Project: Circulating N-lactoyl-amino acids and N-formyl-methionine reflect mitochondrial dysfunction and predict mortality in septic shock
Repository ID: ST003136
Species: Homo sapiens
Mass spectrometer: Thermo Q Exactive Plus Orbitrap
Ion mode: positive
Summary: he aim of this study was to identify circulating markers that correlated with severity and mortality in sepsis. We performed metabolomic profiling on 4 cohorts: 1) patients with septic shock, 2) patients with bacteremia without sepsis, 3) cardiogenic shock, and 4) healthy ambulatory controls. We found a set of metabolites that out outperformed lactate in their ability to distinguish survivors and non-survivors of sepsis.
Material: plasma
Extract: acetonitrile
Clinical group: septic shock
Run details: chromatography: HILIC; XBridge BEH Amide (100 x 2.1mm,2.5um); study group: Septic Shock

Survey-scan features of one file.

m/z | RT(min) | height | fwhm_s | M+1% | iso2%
522.356 | 2.27 | 4.9e7 | 25 | 30 | -
153.066 | 2.27 | 2.7e7 | 15 | 7 | -
524.372 | 2.27 | 1.4e7 | 29 | 30 | 5
372.201 | 2.27 | 6.8e6 | 31 | 19 | 3
546.356 | 2.27 | 2.4e6 | 29 | - | -
136.039 | 2.27 | 1.8e6 | 5 | 8 | -
130.086 | 2.31 | 3.0e6 | 12 | 6 | -
520.340 | 2.33 | 4.5e7 | 22 | 28 | -
496.340 | 2.35 | 8.4e7 | 22 | 27 | 5
316.248 | 2.35 | 6.5e6 | 27 | 19 | -
136.039 | 2.35 | 2.2e6 | 8 | 7 | -
518.323 | 2.37 | 3.0e6 | 14 | 28 | -
183.113 | 2.37 | 1.8e6 | 12 | 9 | -
388.196 | 2.39 | 2.6e7 | 26 | - | -
177.127 | 2.39 | 8.1e6 | 21 | 13 | -
494.324 | 2.39 | 6.1e6 | 22 | 28 | -
371.170 | 2.39 | 3.1e6 | 20 | 19 | -
502.292 | 2.39 | 2.3e6 | 21 | 25 | -
353.159 | 2.39 | 2.0e6 | 21 | 19 | 4
480.309 | 2.39 | 1.5e6 | 21 | 29 | -
132.102 | 2.41 | 3.5e7 | 11 | 6 | -
439.188 | 2.45 | 9.0e6 | 18 | 49 | -
270.125 | 2.45 | 5.5e6 | 7 | 13 | -
389.200 | 2.45 | 5.4e6 | 26 | - | -
393.152 | 2.45 | 5.2e6 | 14 | 20 | 3
878.372 | 2.45 | 3.0e6 | 40 | - | -
386.181 | 2.45 | 2.5e6 | 28 | 19 | 8
351.172 | 2.45 | 1.9e6 | 19 | 39 | -
195.138 | 2.45 | 1.6e6 | 16 | - | -
314.232 | 2.47 | 1.1e7 | 25 | 19 | -
514.192 | 2.47 | 2.2e6 | 32 | 22 | 6
478.293 | 2.47 | 1.9e6 | 23 | 25 | -
121.072 | 2.61 | 4.2e6 | 9 | 3 | -
307.140 | 2.61 | 2.0e6 | 15 | 14 | -
86.060 | 2.61 | 1.6e6 | 20 | - | -
312.217 | 2.65 | 1.7e6 | 25 | - | -
490.139 | 2.67 | 4.9e6 | 27 | 23 | 3
150.058 | 2.67 | 1.4e6 | 9 | - | -
507.166 | 2.69 | 5.9e6 | 28 | 23 | 3
291.236 | 2.71 | 1.7e7 | 21 | 16 | 2
310.201 | 2.71 | 7.0e6 | 21 | 18 | 2
128.082 | 2.78 | 4.2e6 | 9 | 6 | -
512.335 | 2.78 | 1.8e6 | 26 | 26 | -
288.217 | 2.80 | 6.0e6 | 21 | 16 | -
439.188 | 2.86 | 1.0e7 | 18 | 50 | -
877.369 | 2.86 | 5.9e6 | 40 | - | -
351.172 | 2.86 | 2.2e6 | 18 | 42 | -
512.121 | 2.86 | 2.1e6 | 28 | 22 | 4
115.050 | 2.88 | 2.4e6 | 8 | 5 | -
186.051 | 2.92 | 1.5e6 | 23 | 7 | -
610.250 | 2.94 | 1.6e7 | 18 | 34 | 7
151.062 | 3.02 | 4.5e6 | 11 | 6 | -
154.061 | 3.02 | 4.3e6 | 12 | 6 | -
286.103 | 3.02 | 3.8e6 | 12 | 11 | 2
409.147 | 3.02 | 3.0e6 | 14 | 18 | 3
326.115 | 3.02 | 2.5e6 | 14 | 14 | -
308.085 | 3.02 | 2.2e6 | 11 | 11 | -
283.104 | 3.02 | 2.2e6 | 11 | 12 | -
407.131 | 3.06 | 1.8e6 | 14 | 19 | -
392.123 | 3.12 | 5.3e6 | 6 | 17 | 2
159.028 | 3.12 | 3.4e6 | 6 | 6 | -
408.097 | 3.12 | 1.7e6 | 6 | 16 | -
137.046 | 3.14 | 3.0e7 | 7 | 5 | -
286.201 | 3.16 | 1.4e7 | 12 | 16 | 1
247.144 | 3.16 | 2.5e6 | 12 | 13 | -
428.194 | 3.16 | 2.5e6 | 7 | 20 | -
250.105 | 3.18 | 8.4e6 | 6 | 10 | -
439.188 | 3.22 | 1.1e7 | 15 | 53 | -
136.048 | 3.22 | 5.3e6 | 8 | 5 | -
877.368 | 3.22 | 4.4e6 | 16 | - | -
439.173 | 3.22 | 1.8e6 | 14 | 19 | -
483.199 | 3.24 | 2.3e7 | 14 | 20 | -
114.063 | 3.24 | 5.1e6 | 14 | - | -
249.107 | 3.24 | 1.6e6 | 7 | - | -
172.119 | 3.24 | 1.5e6 | 9 | - | -
227.125 | 3.26 | 2.4e8 | 10 | 9 | -
228.122 | 3.26 | 5.4e6 | 9 | 4 | -
332.243 | 3.26 | 3.0e6 | 13 | 18 | -
114.066 | 3.28 | 1.3e9 | 13 | 0 | -
115.069 | 3.28 | 6.0e7 | 13 | 2 | -
115.063 | 3.28 | 1.6e7 | 12 | 4 | -
209.117 | 3.30 | 3.8e6 | 27 | 13 | -
385.149 | 3.30 | 3.3e6 | 23 | 25 | -
166.072 | 3.30 | 3.3e6 | 5 | - | -
114.069 | 3.32 | 1.9e7 | 13 | 1 | 17
114.071 | 3.32 | 7.6e6 | 13 | 4 | 42
114.072 | 3.32 | 3.8e6 | 10 | 7 | 83
878.371 | 3.32 | 2.1e6 | 16 | - | -
440.191 | 3.32 | 1.6e6 | 15 | - | -
191.107 | 3.33 | 3.2e6 | 27 | 14 | -
114.106 | 3.35 | 1.7e6 | 8 | - | -
166.072 | 3.37 | 5.7e6 | 6 | 7 | -
326.114 | 3.39 | 1.7e6 | 8 | 15 | 11
312.129 | 3.41 | 1.9e6 | 8 | 12 | -
247.092 | 3.43 | 7.1e6 | 8 | 10 | -
115.050 | 3.43 | 5.5e6 | 8 | 4 | -
260.186 | 3.43 | 2.9e6 | 9 | 14 | -
116.107 | 3.47 | 5.1e6 | 6 | 7 | -
271.093 | 3.47 | 3.5e6 | 8 | 12 | -
489.128 | 3.49 | 2.6e6 | 13 | 19 | 3
